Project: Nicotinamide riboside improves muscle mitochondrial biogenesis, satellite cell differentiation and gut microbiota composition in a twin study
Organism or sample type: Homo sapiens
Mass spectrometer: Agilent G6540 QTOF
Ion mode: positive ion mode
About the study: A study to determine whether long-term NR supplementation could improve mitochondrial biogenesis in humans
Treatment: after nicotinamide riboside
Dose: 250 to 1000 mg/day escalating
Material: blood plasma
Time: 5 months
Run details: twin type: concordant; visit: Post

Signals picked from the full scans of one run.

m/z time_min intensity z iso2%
896.296 0.46 3.3e3 - -
342.193 0.46 3.3e3 - -
558.459 0.46 3.0e3 - -
718.400 0.46 3.0e3 - -
870.433 0.46 3.0e3 - -
474.271 0.46 2.9e3 - -
347.172 0.46 2.8e3 - -
334.310 0.46 2.7e3 - -
363.310 0.46 2.7e3 - -
574.336 0.46 2.5e3 - -
492.323 0.46 2.5e3 - -
368.315 0.46 2.5e3 - -
149.024 0.46 2.4e3 - -
320.171 0.47 8.8e4 1 -
198.185 0.47 2.4e4 - -
286.144 0.47 2.3e4 - -
424.363 0.47 1.2e4 1 -
380.337 0.47 9.6e3 1 -
836.462 0.47 8.9e3 - -
295.227 0.47 8.1e3 - -
521.419 0.47 7.7e3 1 -
556.296 0.47 7.1e3 - -
708.415 0.47 6.8e3 - -
326.306 0.47 6.3e3 - -
496.274 0.47 5.6e3 - -
469.391 0.47 5.6e3 - -
297.243 0.47 5.3e3 - -
99.044 0.47 5.1e3 - -
300.289 0.47 4.4e3 - -
417.230 0.47 4.2e3 - -
519.406 0.47 4.0e3 - -
313.238 0.47 4.0e3 - -
617.476 0.47 3.3e3 - -
573.335 0.47 3.1e3 - -
303.144 0.47 3.1e3 - -
452.247 0.47 2.9e3 - -
239.164 0.47 2.8e3 - -
541.294 0.47 2.7e3 - -
539.428 0.47 2.7e3 - -
415.212 0.48 2.1e4 1 -
432.239 0.48 1.5e4 - -
183.078 0.48 1.2e4 - -
468.389 0.48 1.1e4 - -
324.203 0.48 9.8e3 - -
508.311 0.48 9.7e3 - -
512.415 0.48 7.5e3 1 -
315.195 0.48 6.9e3 - -
698.359 0.48 6.3e3 1 -
556.442 0.48 5.8e3 - -
158.154 0.48 5.5e3 - -
672.378 0.48 5.1e3 - -
233.175 0.48 3.8e3 - -
417.337 0.48 3.7e3 - -
601.269 0.48 3.1e3 - -
433.330 0.48 2.8e3 - -
387.193 0.49 8.7e4 1 -
431.316 0.49 1.8e4 1 -
200.165 0.49 1.7e4 - -
315.134 0.49 1.7e4 - -
636.358 0.49 1.7e4 - -
131.107 0.49 1.6e4 - -
764.407 0.49 6.4e3 1 -
109.101 0.49 6.4e3 - -
716.404 0.49 5.8e3 1 -
127.112 0.49 5.5e3 - -
804.458 0.49 4.8e3 1 -
600.467 0.49 3.3e3 - -
207.160 0.50 1.2e5 1 -
224.186 0.50 2.1e4 - -
182.058 0.50 1.8e4 - -
338.182 0.50 1.2e4 - -
73.065 0.50 1.0e4 - -
165.031 0.50 9.8e3 - -
447.310 0.50 5.7e3 1 -
406.208 0.50 5.6e3 - -
445.295 0.50 4.1e3 - -
514.287 0.51 8.9e4 1 5
436.254 0.51 2.0e4 - -
655.317 0.51 1.7e4 1 -
564.302 0.51 1.1e4 1 -
287.149 0.51 9.8e3 - -
419.228 0.51 7.5e3 1 -
762.412 0.51 6.8e3 - -
322.185 0.51 5.2e3 - -
591.317 0.51 4.9e3 - -
266.160 0.52 3.8e4 1 -
249.134 0.52 3.4e4 1 -
136.112 0.52 6.3e3 - -
536.271 0.52 3.7e3 - -
512.271 0.52 3.5e3 - -
268.173 0.52 2.7e3 - -
547.220 0.53 8.2e3 - -
301.119 0.53 7.8e3 1 -
452.214 0.53 4.6e3 - -
111.117 0.53 3.6e3 - -
666.336 0.53 3.0e3 - -
396.224 0.54 6.4e3 - -
475.217 0.54 2.5e3 - -
530.282 0.54 2.5e3 - -
350.326 0.54 2.5e3 - -
